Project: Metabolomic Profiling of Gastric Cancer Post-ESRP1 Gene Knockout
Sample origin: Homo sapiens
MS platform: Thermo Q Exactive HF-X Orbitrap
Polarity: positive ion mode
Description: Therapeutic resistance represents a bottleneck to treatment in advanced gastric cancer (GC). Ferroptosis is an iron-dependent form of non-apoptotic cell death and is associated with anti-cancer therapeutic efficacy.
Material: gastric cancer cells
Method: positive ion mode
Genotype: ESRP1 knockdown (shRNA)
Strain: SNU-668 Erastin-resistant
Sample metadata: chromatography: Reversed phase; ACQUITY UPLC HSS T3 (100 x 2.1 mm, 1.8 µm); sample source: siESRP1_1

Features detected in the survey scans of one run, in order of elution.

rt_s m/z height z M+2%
250 792.0760 1.1e6 - -
250 94.0654 1.1e6 - -
250 130.0168 4.7e6 - -
250 74.0327 2.4e6 - -
251 82.0142 1.1e7 - -
251 84.0772 1.4e6 - -
251 325.2211 8.3e5 - -
251 347.2031 1.7e6 - -
252 572.8133 1.8e6 2 -
252 132.1018 8.5e6 - -
252 74.0328 2.6e6 - -
252 84.0666 2.2e6 - -
253 201.1230 1.1e6 - -
253 323.2167 1.0e6 - -
253 710.0771 1.0e6 - -
253 679.3528 8.3e5 - -
253 360.2119 2.9e6 1 -
253 195.1013 2.4e6 - -
253 828.2554 1.0e6 - -
254 132.1018 7.8e6 - -
254 82.0142 9.5e6 1 -
255 114.0735 8.8e6 - -
255 646.7696 1.1e6 - -
256 83.0860 5.2e6 - -
256 145.0344 1.9e6 - -
256 104.0624 1.1e6 - -
256 770.8999 9.9e5 - -
257 100.0247 1.1e7 - -
257 103.1120 7.9e6 - -
257 828.4224 9.7e5 - -
257 170.0366 8.4e5 - -
257 709.7923 7.9e5 - -
257 111.5495 8.8e5 - -
258 709.9337 9.6e5 - -
258 84.0784 2.0e6 - -
258 84.0959 1.8e6 - -
258 421.6567 8.7e5 - -
259 186.1122 3.3e6 - -
259 790.4086 1.4e6 - -
259 792.5776 8.5e5 - -
259 82.0142 1.0e7 - -
259 114.0735 9.6e6 - -
260 679.0655 9.3e5 - -
260 677.6365 7.9e5 - -
260 103.1120 9.1e6 - -
260 679.2095 9.1e5 - -
260 95.0492 8.3e5 - -
261 792.0767 1.1e6 - -
261 677.3495 8.8e5 - -
261 102.0916 1.2e7 - -
261 100.0246 1.1e7 - -
261 71.0296 2.5e6 - -
261 154.5762 8.6e5 - -
262 74.0327 3.1e6 - -
262 204.1225 1.5e6 - -
262 792.2431 1.0e6 - -
262 950.2910 8.8e5 - -
262 304.2112 8.7e5 - -
263 827.9205 7.7e5 - -
263 149.0476 1.3e6 - -
264 83.5363 1.1e7 - -
264 74.0329 2.5e6 - -
264 565.9230 1.4e6 - -
264 94.0653 1.1e6 - -
265 103.5608 1.3e7 - -
265 114.0735 8.8e6 - -
265 770.7322 7.9e5 - -
265 125.9862 2.2e6 - -
265 646.7690 1.7e6 - -
265 276.1259 9.2e5 - -
265 592.9329 8.4e5 - -
265 84.0671 2.2e6 - -
265 104.0610 1.8e6 - -
266 94.0653 1.1e6 - -
266 565.7982 1.0e6 - -
266 111.0393 8.2e5 - -
266 566.0491 1.2e6 - -
266 754.2291 1.0e6 - -
267 88.1125 7.6e6 - -
267 280.2628 2.8e6 - -
267 360.2118 1.1e6 - -
267 224.0735 9.8e5 - -
268 592.8068 8.0e5 - -
268 745.7122 1.9e6 3 -
268 754.3968 1.4e6 - -
268 710.0799 1.2e6 - -
268 790.0746 9.1e5 - -
268 679.2096 8.5e5 - -
268 565.2792 8.0e5 - -
270 114.0735 9.3e6 - -
270 81.0703 3.3e6 - -
270 790.2413 1.0e6 - -
270 790.4084 8.3e5 - -
270 828.0894 8.1e5 - -
270 679.0649 9.4e5 - -
271 256.2629 1.9e6 - -
271 646.7689 1.1e6 - -
271 186.1485 2.7e6 - -
272 646.6257 1.3e6 - -
272 103.1120 8.4e6 - -
272 88.1125 7.9e6 - -
273 82.0142 1.1e7 - -
273 114.0735 9.2e6 - -
273 132.1018 7.6e6 - -
273 74.0328 3.1e6 - -
273 238.1068 1.1e6 - -
273 677.4935 9.2e5 - -
273 791.9080 9.0e5 - -
273 754.0624 1.2e6 - -
273 790.5744 8.3e5 - -
274 566.4261 1.9e6 1 -
275 74.0330 3.3e6 - -
275 104.0611 1.6e6 - -
275 97.9916 8.0e5 - -
275 100.0246 1.2e7 - -
275 102.0916 1.1e7 - -
275 170.0628 1.4e6 - -
275 542.0384 9.1e5 - -
275 646.4824 8.4e5 - -
276 282.2784 1.4e7 - -
276 114.0735 8.7e6 - -
276 711.9068 7.7e5 - -
277 439.7157 1.4e6 2 -
277 300.8026 9.3e5 - -
277 568.5413 9.1e5 - -
279 88.1125 8.2e6 - -
279 309.1260 6.9e6 1 -
280 108.0810 7.9e5 - -
280 754.2288 1.4e6 - -
281 508.0244 1.1e6 - -
281 74.0329 3.0e6 - -
282 100.0246 1.3e7 - -
282 114.0735 8.7e6 - -
282 82.5513 9.0e5 - -
282 356.2634 5.5e6 1 -
282 353.1156 2.6e6 - -
283 102.0916 1.2e7 - -
283 339.2369 4.0e6 1 -
283 88.1125 8.5e6 - -
284 132.1018 8.3e6 - -
284 177.0908 1.5e6 - -
284 677.4927 7.7e5 - -
284 593.0584 8.2e5 - -
285 84.0959 2.0e6 - -
285 507.7734 8.4e5 - -
285 193.6542 7.9e5 - -
285 102.0916 1.3e7 - -
285 83.5363 1.2e7 - -
285 74.0328 3.7e6 - -
286 82.0142 1.2e7 - -
286 291.1601 2.0e6 2 -
286 377.1925 1.0e6 - -
286 431.7104 7.7e5 - -
286 559.3438 4.3e6 1 -
286 85.1016 2.7e6 - -
286 362.2221 9.5e5 - -
287 204.1050 6.9e6 1 6
287 140.0555 3.6e6 - -
287 94.0291 8.3e5 - -
288 283.2818 2.8e6 - -
289 88.1125 9.5e6 - -
289 74.0329 3.3e6 - -
289 84.0781 2.0e6 - -
289 103.1120 8.2e6 - -
290 163.1326 2.5e6 - -
290 83.5363 1.4e7 - -
290 114.0735 9.4e6 - -
290 303.1726 4.2e6 1 -
290 153.0393 1.2e6 - -
291 185.1144 1.5e6 - -
294 141.0063 5.4e6 - -
294 405.2447 1.5e6 - -
294 383.2627 1.1e6 - -
294 74.0328 4.0e6 - -
295 132.1018 6.7e6 - -
295 149.0476 1.4e6 - -
295 153.0391 1.2e6 - -
295 82.5235 9.4e5 - -
295 114.0735 8.7e6 - -
295 84.0666 2.5e6 - -
296 124.0411 4.0e6 - -
296 91.0577 2.1e6 - -
296 266.1954 2.0e6 - -
296 130.0167 4.7e6 - -
296 82.5512 8.7e5 - -
297 84.0953 2.4e6 - -
297 333.2008 1.8e6 - -
297 84.0858 9.3e5 - -
297 102.0916 1.3e7 - -
297 88.1124 9.9e6 - -
299 84.0664 2.2e6 - -
299 71.0296 2.7e6 - -
299 355.0621 1.8e6 - -
300 84.0960 2.1e6 - -
300 89.5071 7.8e5 - -
300 102.0916 1.2e7 - -
300 94.0285 9.3e5 - -
300 82.5236 8.4e5 - -
301 84.0671 2.2e6 - -
301 94.0488 8.0e5 - -
